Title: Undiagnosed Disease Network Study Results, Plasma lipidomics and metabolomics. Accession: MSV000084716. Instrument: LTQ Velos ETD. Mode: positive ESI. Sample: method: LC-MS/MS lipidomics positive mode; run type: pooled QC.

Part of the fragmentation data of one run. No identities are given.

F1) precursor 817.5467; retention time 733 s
219.1187 (10) 576.2252 (97) 630.4230 (2) 632.2701 (100) 688.4772 (21) 732.4665 (2) 735.3762 (2) 757.5248 (2) 759.4577 (4) 799.6659 (4)

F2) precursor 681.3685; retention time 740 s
184.0064 (10) 487.4600 (7) 511.1165 (11) 539.1783 (9) 556.5261 (21) 561.3464 (15) 596.1058 (12) 598.8345 (24) 599.4359 (32) 607.3439 (7) 621.6420 (70) 622.3134 (100) 623.4005 (54) 624.3818 (6) 629.5168 (7) 630.5986 (6) 635.4178 (10) 637.6403 (12) 638.6038 (6) 662.8961 (6) 663.6478 (27) 664.5958 (20)

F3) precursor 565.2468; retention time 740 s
104.1067 (100) 105.1100 (5) 124.9997 (4) 184.0732 (22) 215.1428 (7) 223.0517 (12) 271.2050 (8) 279.1141 (11) 335.1771 (3) 397.0581 (2) 453.1233 (8) 509.1849 (17) 565.2474 (7)

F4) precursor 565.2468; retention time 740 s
215.1354 (4) 241.2092 (3) 243.2199 (2) 271.1764 (11) 279.1023 (6) 335.1069 (18) 453.0892 (9) 509.1581 (100) 546.5574 (2) 547.5294 (2)

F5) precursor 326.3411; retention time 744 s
165.1848 (5) 172.1444 (10) 173.1939 (5) 211.2568 (7) 215.2024 (9) 221.2265 (6) 224.2240 (11) 239.2699 (49) 241.1050 (12) 244.2227 (11) 245.0443 (28) 256.2421 (16) 265.2973 (17) 266.2527 (21) 268.2121 (13) 269.2237 (7) 276.2733 (7) 291.0750 (5) 294.2888 (32) 298.2959 (11) 308.2919 (100) 309.3077 (34)

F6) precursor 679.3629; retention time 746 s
243.1382 (8) 281.2179 (7) 296.2702 (8) 335.1207 (18) 373.1565 (6) 429.1978 (14) 436.2001 (7) 464.7022 (8) 521.4466 (8) 559.5905 (7) 587.5421 (8) 592.0606 (6) 594.6910 (25) 597.1432 (39) 618.3594 (9) 619.6067 (19) 621.4535 (49) 623.3027 (20) 634.3862 (10) 637.4579 (14) 661.6270 (100) 662.5106 (21)

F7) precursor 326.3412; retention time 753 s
174.9204 (44) 194.2077 (30) 207.2092 (20) 211.0652 (42) 221.1710 (24) 224.2231 (29) 225.1741 (21) 239.1559 (100) 240.8485 (64) 245.0485 (48) 251.1048 (72) 265.2906 (58) 267.2183 (25) 268.0611 (37) 269.0271 (19) 270.2560 (22) 279.9195 (43) 284.0342 (20) 285.0306 (41) 298.2610 (25) 308.2097 (100) 309.2076 (73)

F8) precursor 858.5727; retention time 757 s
184.1329 (7) 490.5776 (4) 505.2042 (8) 558.5088 (8) 693.4052 (6) 715.0845 (6) 719.2629 (4) 720.5355 (100) 740.5142 (10) 742.3367 (8) 773.3459 (36) 774.1597 (7) 776.3807 (20) 777.3667 (13) 798.5974 (30) 799.5132 (18) 800.6042 (10) 801.5905 (4) 814.1927 (7) 828.8846 (5) 840.6837 (31) 841.4129 (5)

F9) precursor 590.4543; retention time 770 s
184.1269 (24) 378.9753 (8) 383.2821 (7) 427.3504 (11) 460.2705 (20) 484.3627 (8) 498.3884 (11) 503.4456 (14) 505.2250 (38) 506.0429 (10) 507.7771 (9) 513.5530 (21) 530.3802 (28) 532.3833 (15) 546.9346 (15) 554.5646 (8) 555.3397 (9) 558.4624 (8) 560.1356 (7) 571.6588 (8) 572.5375 (80) 573.4989 (100)

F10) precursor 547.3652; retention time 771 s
280.2805 (6) 295.2989 (4) 305.1328 (7) 332.3984 (5) 413.4560 (5) 417.0479 (7) 428.9792 (4) 431.2455 (4) 459.3692 (4) 460.1608 (4) 463.0394 (16) 464.9882 (8) 465.7427 (5) 473.2172 (6) 485.4051 (5) 487.3447 (12) 489.2598 (13) 503.0144 (13) 511.4023 (12) 529.4149 (100) 530.5289 (26) 538.6669 (7)

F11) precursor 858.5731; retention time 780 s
184.0240 (6) 518.4172 (27) 602.3618 (7) 716.0321 (7) 719.0937 (6) 738.6451 (7) 740.6673 (9) 762.5839 (5) 773.2855 (19) 774.1454 (9) 777.1380 (15) 779.8607 (5) 799.1049 (18) 800.1611 (13) 801.3862 (10) 814.0739 (8) 814.9374 (9) 815.5712 (5) 840.5691 (20) 841.7334 (6) 849.1917 (5) 858.5610 (100)

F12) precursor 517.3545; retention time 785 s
267.1558 (5) 271.1857 (6) 278.1904 (5) 361.4242 (5) 363.1118 (5) 387.4108 (6) 402.3110 (5) 411.4004 (9) 421.3303 (5) 427.4855 (5) 432.0299 (14) 433.0911 (16) 435.6666 (6) 443.4244 (5) 456.7439 (11) 457.4138 (12) 459.1875 (12) 467.4453 (13) 473.2631 (6) 489.3640 (6) 499.3931 (100) 500.2447 (5)

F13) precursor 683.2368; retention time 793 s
383.2743 (33) 384.2988 (18) 482.5135 (9) 493.4918 (16) 494.4147 (20) 558.6061 (33) 559.6355 (9) 581.3280 (7) 598.0374 (20) 601.3613 (42) 623.2749 (55) 624.3362 (20) 625.4286 (100) 626.1080 (16) 627.3864 (79) 647.4378 (11) 651.6484 (10) 664.7117 (16) 665.6498 (16) 666.5563 (13) 674.0125 (8) 680.9395 (8)

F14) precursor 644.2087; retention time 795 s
225.0529 (4) 355.0421 (30) 356.2055 (17) 357.1038 (22) 371.1392 (33) 372.0834 (18) 373.1574 (26) 445.0971 (5) 446.1685 (7) 447.0495 (17) 541.2870 (6) 548.9670 (5) 559.2723 (5) 561.9797 (7) 584.3985 (6) 585.2535 (7) 586.5043 (9) 594.9503 (100) 609.3063 (19) 626.3452 (16) 627.6200 (18) 635.5358 (5)

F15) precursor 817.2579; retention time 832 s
203.2158 (2) 283.0241 (100) 535.5030 (33) 557.4949 (32) 575.5099 (5)

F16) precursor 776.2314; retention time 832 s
149.0444 (15) 184.0733 (57) 196.7736 (5) 223.0630 (27) 225.0423 (13) 267.0006 (11) 281.0508 (36) 285.0091 (36) 299.0607 (28) 341.0178 (36) 344.9717 (5) 355.0699 (100) 359.0280 (30) 371.0950 (4) 389.3023 (5) 414.6861 (5) 415.0394 (6) 429.0915 (6) 497.7992 (4) 518.8976 (5) 536.1050 (5) 768.1139 (5)

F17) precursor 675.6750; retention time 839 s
124.9995 (2) 184.0733 (100) 185.0770 (26) 186.0778 (14) 338.3409 (3)

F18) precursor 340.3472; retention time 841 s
213.2710 (2) 228.2655 (2) 241.2863 (3) 255.3220 (2) 284.3180 (3) 303.3218 (4) 304.3453 (6) 305.3355 (49) 322.3460 (13) 323.3312 (100)

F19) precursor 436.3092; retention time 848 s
265.1621 (4) 323.2851 (3) 324.3090 (4) 328.3013 (3) 348.2845 (4) 349.2543 (10) 350.9067 (13) 352.0622 (7) 355.0992 (6) 360.3991 (2) 376.2550 (100) 377.2187 (18) 381.2204 (3) 391.3439 (10) 394.2929 (5) 395.2645 (2) 400.6925 (3) 418.3248 (13) 419.2786 (7) 427.6801 (3)

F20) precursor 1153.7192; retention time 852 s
610.1872 (14) 806.9149 (16) 867.7390 (14) 902.3846 (25) 952.4887 (36) 957.8873 (12) 970.7383 (15) 984.8938 (21) 986.6605 (22) 998.2424 (41) 1037.7360 (34) 1049.0558 (30) 1052.6332 (13) 1068.7870 (100) 1069.3925 (20) 1071.7476 (77) 1093.6957 (63) 1095.5122 (22) 1121.9745 (22) 1135.7601 (25) 1138.2306 (13) 1144.6169 (18)

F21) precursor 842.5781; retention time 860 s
236.2228 (4) 296.2708 (3) 362.3809 (4) 479.5780 (3) 544.2327 (4) 697.3604 (5) 722.7840 (12) 725.6373 (3) 738.3068 (3) 751.0588 (4) 757.5694 (100) 760.5078 (5) 779.8621 (4) 782.5121 (17) 783.4987 (8) 784.5594 (13) 798.6670 (4) 806.7510 (8) 808.7166 (8) 814.7399 (3) 824.6882 (28) 825.5780 (3)

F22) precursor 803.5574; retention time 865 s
184.0733 (10) 219.1743 (100) 220.1777 (79) 221.1807 (18)

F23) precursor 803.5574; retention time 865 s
203.1189 (6) 204.1086 (5) 219.1575 (100) 220.1523 (72) 221.1665 (18) 561.3616 (3) 562.2794 (3) 729.6518 (4) 730.4274 (8) 784.9720 (4) 786.3308 (46)

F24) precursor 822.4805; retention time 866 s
184.0881 (3) 386.0950 (6) 518.3584 (3) 548.2306 (11) 604.2731 (50) 737.2632 (3) 762.5858 (6) 763.5005 (26) 765.1982 (2) 766.4428 (100) 778.3648 (3) 804.5974 (7)

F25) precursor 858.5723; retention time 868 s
422.1974 (19) 447.1429 (17) 501.9691 (23) 640.2749 (52) 675.6777 (14) 713.5164 (37) 732.1072 (16) 740.6482 (19) 742.5303 (21) 773.7481 (71) 774.3743 (34) 797.1030 (27) 798.6353 (100) 799.5865 (54) 800.6686 (15) 801.7693 (19) 808.4644 (16) 815.2569 (25) 822.8814 (37) 839.7940 (16) 840.7670 (66) 849.4381 (18)

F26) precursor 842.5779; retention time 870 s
450.9780 (35) 666.6160 (9) 713.6241 (25) 722.6113 (23) 744.2972 (22) 761.3896 (37) 781.9451 (15) 783.6460 (100) 822.6473 (15) 824.8774 (36) 828.0048 (40)

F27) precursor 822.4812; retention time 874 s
96.9886 (2) 171.0787 (2) 184.0732 (40) 331.6916 (2) 386.1741 (4) 422.8270 (2) 436.7261 (2) 548.2689 (3) 604.3329 (13) 639.4871 (4) 766.4430 (7) 777.6840 (2) 822.4863 (100)

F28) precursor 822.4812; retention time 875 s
183.9885 (8) 386.2023 (14) 453.3894 (4) 459.0727 (8) 548.4079 (4) 551.5759 (4) 604.3832 (100) 639.7020 (4) 653.6281 (4) 678.2261 (4) 679.5748 (4) 737.2386 (24) 738.1321 (5) 740.4512 (18) 741.1306 (5) 762.7179 (10) 763.5447 (36) 764.6953 (9) 766.5245 (40) 768.2373 (7) 804.5637 (42) 805.4617 (4)

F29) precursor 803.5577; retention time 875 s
128.9529 (5) 184.0731 (100) 185.0763 (13) 186.0755 (3) 199.0766 (4) 219.1745 (27) 220.1778 (22) 221.1819 (5) 225.0938 (3) 237.0446 (3) 240.2038 (3) 344.8727 (4) 511.0469 (3) 538.4609 (7) 540.4241 (3) 606.0819 (3) 628.5665 (4) 662.4471 (12) 670.7725 (3) 677.8197 (3) 721.5277 (7)

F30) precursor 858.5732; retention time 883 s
534.6492 (9) 568.4161 (12) 675.5925 (16) 700.5110 (10) 715.7016 (24) 723.0074 (9) 729.5750 (9) 755.5357 (27) 770.9150 (11) 773.2856 (37) 774.2809 (10) 776.3077 (23) 777.3749 (20) 784.6677 (12) 798.5502 (49) 799.6008 (69) 800.5909 (100) 808.5051 (11) 814.2993 (23) 840.6826 (32) 841.5236 (20) 851.8900 (19)

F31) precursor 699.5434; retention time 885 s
184.0292 (100) 614.3838 (19) 617.0574 (2) 640.4017 (8) 641.4071 (3) 681.5192 (12)

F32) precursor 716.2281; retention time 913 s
146.9820 (4) 149.0449 (12) 184.0730 (4) 207.0317 (2) 221.0858 (2) 223.0632 (13) 225.0431 (9) 237.0792 (57) 266.9990 (10) 281.0509 (19) 285.0097 (23) 299.0610 (21) 311.1005 (3) 341.0177 (41) 355.0696 (100) 359.0280 (41) 371.1017 (6) 429.0895 (13) 509.4649 (2) 532.4585 (6) 656.4559 (6)

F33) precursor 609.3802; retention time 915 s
181.2220 (12) 184.1422 (21) 267.0983 (12) 313.3814 (20) 409.3816 (21) 419.2585 (50) 431.2587 (17) 449.2917 (15) 471.4683 (34) 475.3388 (67) 515.2050 (15) 527.1436 (47) 548.8727 (14) 549.6130 (12) 550.6201 (20) 551.4094 (61) 553.5957 (14) 565.1894 (27) 590.7430 (75) 591.6630 (100) 592.4451 (70) 601.0583 (17)

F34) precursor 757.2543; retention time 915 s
184.1229 (57) 363.1770 (11) 477.2902 (10) 537.6292 (20) 573.7020 (54) 594.1975 (11) 614.5289 (14) 615.5666 (19) 616.5811 (25) 633.5470 (23) 653.2072 (12) 672.6988 (22) 674.6406 (12) 675.4287 (16) 697.4370 (100) 698.5096 (100) 699.5973 (55) 705.2845 (14) 713.2266 (24) 739.0573 (21) 739.7653 (47) 749.1971 (13)

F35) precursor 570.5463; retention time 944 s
121.0434 (4) 123.1610 (4) 135.0819 (10) 149.1302 (6) 151.1602 (3) 152.9341 (4) 158.2052 (3) 163.0927 (4) 172.1510 (4) 225.2027 (43) 254.3124 (21) 271.3152 (7) 272.3206 (100) 328.3527 (14) 496.5466 (13) 514.6127 (4) 552.5683 (3)

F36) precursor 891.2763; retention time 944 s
283.0272 (16) 303.0268 (100) 545.2242 (25) 546.4267 (9) 571.6204 (14) 574.3663 (15) 592.2047 (41) 593.2678 (15) 609.6351 (35) 619.3383 (22) 620.2852 (17) 631.5472 (47) 649.5227 (6) 666.3915 (28) 667.4955 (8) 805.5832 (8) 809.6822 (7) 816.5103 (48) 817.5792 (31) 830.8092 (9) 832.0231 (10) 872.6645 (10)

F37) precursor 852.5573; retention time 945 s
265.0319 (3) 282.9295 (100) 354.9887 (3) 357.0120 (2) 570.5201 (36) 592.5045 (36) 610.4333 (9) 816.4186 (3) 817.1701 (6)

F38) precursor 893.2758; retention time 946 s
281.0077 (24) 283.0137 (35) 284.0074 (44) 304.9987 (58) 545.2637 (31) 565.6034 (30) 584.3457 (25) 610.7167 (57) 611.6664 (70) 632.6873 (100) 649.6253 (38) 650.5220 (44) 748.7391 (42) 750.5702 (25) 779.3655 (27) 808.7068 (36) 810.5558 (50) 818.3669 (33) 833.2870 (32) 834.7973 (26) 835.6848 (74) 875.8454 (30)

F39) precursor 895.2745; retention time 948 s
283.0185 (25) 309.0844 (11) 325.1132 (19) 559.1680 (5) 611.4528 (7) 613.8850 (14) 635.6189 (100) 665.6113 (11) 671.5416 (6) 693.6967 (7) 743.4894 (27) 750.4936 (12) 777.6007 (6) 778.5929 (6) 809.7783 (8) 810.6957 (37) 812.9789 (13) 835.8088 (33) 837.2471 (22) 863.6238 (14) 876.8938 (9) 877.6574 (25)

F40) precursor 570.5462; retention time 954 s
121.1083 (5) 123.0719 (4) 135.0089 (11) 137.0121 (6) 151.0833 (3) 153.1194 (5) 207.2005 (4) 225.1848 (33) 226.2581 (5) 254.2425 (18) 272.2297 (96) 273.2237 (7) 328.2937 (14) 458.1876 (8) 459.2006 (4) 496.5506 (12) 512.5571 (3) 513.3083 (10) 514.2224 (100) 515.1882 (23) 552.4116 (4) 553.3768 (5)

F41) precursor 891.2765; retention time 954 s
283.0690 (42) 302.9628 (16) 509.1974 (10) 544.3198 (12) 545.3453 (11) 562.1585 (12) 609.5313 (79) 620.5836 (9) 626.5085 (10) 631.5460 (100) 649.6260 (42) 709.5928 (9) 748.5149 (16) 806.7903 (20) 809.6656 (15) 816.8657 (15) 817.5900 (11) 818.6226 (16) 830.9749 (25) 831.6138 (37) 872.4312 (16) 873.3799 (17)

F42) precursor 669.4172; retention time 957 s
170.1825 (8) 327.2070 (7) 362.2021 (11) 413.4663 (5) 551.3959 (5) 556.4240 (5) 580.3435 (5) 584.6894 (11) 587.8019 (5) 593.3573 (6) 595.3449 (8) 601.4514 (6) 611.2564 (100) 612.0370 (5) 613.1782 (7) 633.6758 (6) 638.7708 (5) 641.4418 (8) 650.6916 (20) 651.4987 (62) 652.4769 (10) 658.5058 (16)

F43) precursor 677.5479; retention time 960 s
124.9994 (2) 184.0731 (100) 185.0768 (29) 186.0775 (13)

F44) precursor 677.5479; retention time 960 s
184.0299 (100) 185.0376 (33) 186.0178 (14) 659.5530 (12)

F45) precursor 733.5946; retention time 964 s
184.0692 (100) 184.8909 (3) 357.7918 (3) 394.2093 (2) 423.4214 (4) 477.5213 (3) 495.3996 (6) 547.6001 (3) 571.6075 (6) 592.6746 (8) 607.8424 (8) 627.5530 (3) 638.5629 (4) 657.6801 (4) 674.5422 (11) 675.6030 (10) 689.6936 (4) 697.7679 (12) 698.6714 (5) 714.5278 (4) 715.6186 (93) 716.7039 (4)

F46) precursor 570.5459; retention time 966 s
121.1135 (4) 123.1381 (4) 135.0986 (9) 137.0934 (4) 153.1530 (3) 172.2142 (3) 207.2113 (4) 225.2150 (47) 253.3156 (2) 254.2944 (20) 272.3145 (100) 273.0763 (3) 328.3481 (13) 496.5389 (12) 514.5760 (3)

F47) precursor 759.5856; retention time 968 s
184.1821 (100) 281.1674 (18) 300.0928 (15) 503.5907 (13) 504.3052 (40) 570.6973 (78) 572.7242 (16) 573.8893 (27) 593.5081 (17) 594.4374 (17) 610.5474 (19) 618.6005 (30) 647.0300 (12) 697.7195 (19) 699.0190 (18) 699.6893 (29) 700.6232 (40) 701.6020 (25) 717.6252 (18) 741.7362 (50) 742.6252 (36) 750.7042 (14)

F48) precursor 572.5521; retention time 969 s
121.0623 (5) 123.1215 (6) 125.1443 (4) 135.0956 (12) 136.0729 (5) 137.0887 (6) 149.1979 (6) 150.1520 (4) 151.1633 (4) 163.1582 (4) 172.1994 (5) 207.1957 (5) 225.2496 (45) 226.2369 (35) 227.2547 (4) 272.3259 (91) 273.3347 (100) 274.3410 (9) 328.3636 (10) 329.3455 (15) 497.5863 (18) 515.5931 (4)

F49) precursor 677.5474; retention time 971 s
184.0664 (100) 185.0801 (35) 186.0966 (16) 659.5484 (13)

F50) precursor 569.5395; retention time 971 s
123.1003 (5) 125.1178 (2) 135.1137 (8) 137.1115 (5) 149.1430 (6) 153.1523 (3) 163.1493 (3) 207.2404 (4) 225.2236 (45) 272.3376 (100) 273.2213 (3) 328.3735 (12) 496.5779 (13) 514.6763 (3)

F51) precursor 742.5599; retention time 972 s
184.0074 (97) 453.3136 (3) 500.4476 (4) 570.5062 (74) 596.3692 (8) 601.4860 (5) 610.5997 (3) 617.4668 (13) 618.4150 (77) 619.5707 (100) 650.5256 (3) 655.7387 (5) 683.5090 (34) 684.4482 (6) 686.7286 (4) 696.5119 (3) 697.5616 (40) 698.5166 (28) 699.4077 (5) 707.6686 (7) 724.4927 (16) 725.5237 (7)

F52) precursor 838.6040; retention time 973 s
184.0519 (3) 457.1926 (3) 504.1812 (4) 512.4406 (2) 697.7780 (3) 698.5301 (12) 728.4600 (2) 753.4376 (2) 756.5161 (3) 779.5479 (12) 780.4774 (68) 781.4770 (2) 800.7180 (3) 802.4483 (100) 803.4081 (7) 806.5847 (16) 820.6170 (6) 821.6171 (3)

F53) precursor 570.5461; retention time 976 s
121.0467 (5) 123.0757 (6) 135.0617 (9) 137.0819 (4) 149.1338 (6) 151.0948 (3) 153.0590 (3) 158.2028 (4) 163.0995 (3) 172.1754 (3) 207.2181 (3) 225.1383 (42) 226.1653 (8) 254.2402 (21) 255.2387 (4) 272.2243 (100) 273.2362 (22) 283.2740 (2) 328.2610 (14) 329.3077 (3) 496.5180 (11) 497.5193 (5)

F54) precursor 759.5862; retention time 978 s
184.1059 (100) 281.1960 (28) 356.1050 (19) 429.1586 (19) 503.1468 (40) 504.1575 (31) 505.1578 (18) 572.7145 (16) 576.4607 (20) 618.4778 (47) 621.0320 (53) 635.5154 (51) 636.5090 (17) 640.6825 (21) 661.6267 (25) 667.2438 (18) 678.1916 (25) 700.2478 (83) 701.6666 (66) 715.4236 (19) 716.4097 (33) 741.7277 (61)

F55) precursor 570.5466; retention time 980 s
123.1116 (4) 134.9928 (8) 137.1486 (6) 149.1624 (8) 151.1950 (3) 163.1616 (3) 172.2073 (3) 209.2176 (2) 225.1923 (54) 271.3325 (5) 272.3026 (100) 273.2188 (5) 283.0916 (2) 310.3062 (2) 328.2790 (14) 330.3961 (2) 496.5919 (10) 497.5710 (2) 514.5610 (2) 552.4430 (3) 553.4670 (5)

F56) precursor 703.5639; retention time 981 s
184.0399 (100) 185.0215 (29) 186.0295 (11) 684.6011 (3) 685.5557 (12)

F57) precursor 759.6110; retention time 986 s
95.9062 (6) 96.1113 (6) 100.0925 (6) 149.1676 (7) 169.0896 (6) 184.0733 (100) 185.0776 (14) 207.9032 (6) 229.9821 (7) 278.8110 (6) 293.7364 (6) 296.8813 (7) 349.2210 (6) 375.4419 (6) 576.4990 (21) 657.7243 (8) 739.9080 (6)

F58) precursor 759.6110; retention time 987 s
184.0433 (26) 282.0673 (9) 415.2963 (10) 429.1494 (6) 430.4836 (6) 462.1032 (14) 487.3975 (16) 503.1469 (14) 523.3931 (11) 574.7469 (7) 576.5518 (41) 577.5698 (10) 621.1086 (14) 633.2227 (7) 700.5417 (100) 701.5526 (32) 715.8371 (17) 723.6854 (10) 724.6515 (11) 730.5806 (8) 741.0670 (12) 741.7604 (20)

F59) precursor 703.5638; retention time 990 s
184.0800 (100) 185.0851 (31) 186.0484 (12) 685.6480 (16)

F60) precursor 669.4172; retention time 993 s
130.1737 (4) 177.0924 (4) 298.3455 (6) 304.9158 (5) 354.8982 (5) 373.3190 (6) 443.1729 (5) 499.2389 (100) 500.2435 (25) 555.3021 (81) 556.3096 (22) 580.8884 (6) 611.3574 (14) 612.3628 (6)

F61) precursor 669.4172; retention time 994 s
283.1740 (2) 501.3679 (2) 543.5388 (4) 544.4566 (7) 545.6113 (5) 610.7157 (6) 611.4504 (100) 612.4320 (2) 634.5507 (2) 650.5817 (2) 651.4689 (7) 652.5054 (4)

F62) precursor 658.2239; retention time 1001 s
163.0603 (7) 237.0792 (100) 238.0798 (31) 239.0758 (41) 311.0977 (5) 312.0975 (2) 313.0953 (4)

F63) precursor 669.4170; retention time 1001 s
184.1210 (12) 278.9884 (7) 311.3533 (34) 312.2261 (13) 369.2953 (22) 399.2655 (11) 423.3612 (12) 481.4685 (11) 515.2478 (20) 529.6206 (7) 538.4633 (28) 569.4576 (8) 587.1057 (12) 593.6801 (19) 597.7847 (6) 606.5550 (15) 609.7974 (36) 611.4414 (100) 613.7963 (19) 624.5554 (23) 639.7118 (21) 651.8708 (30)
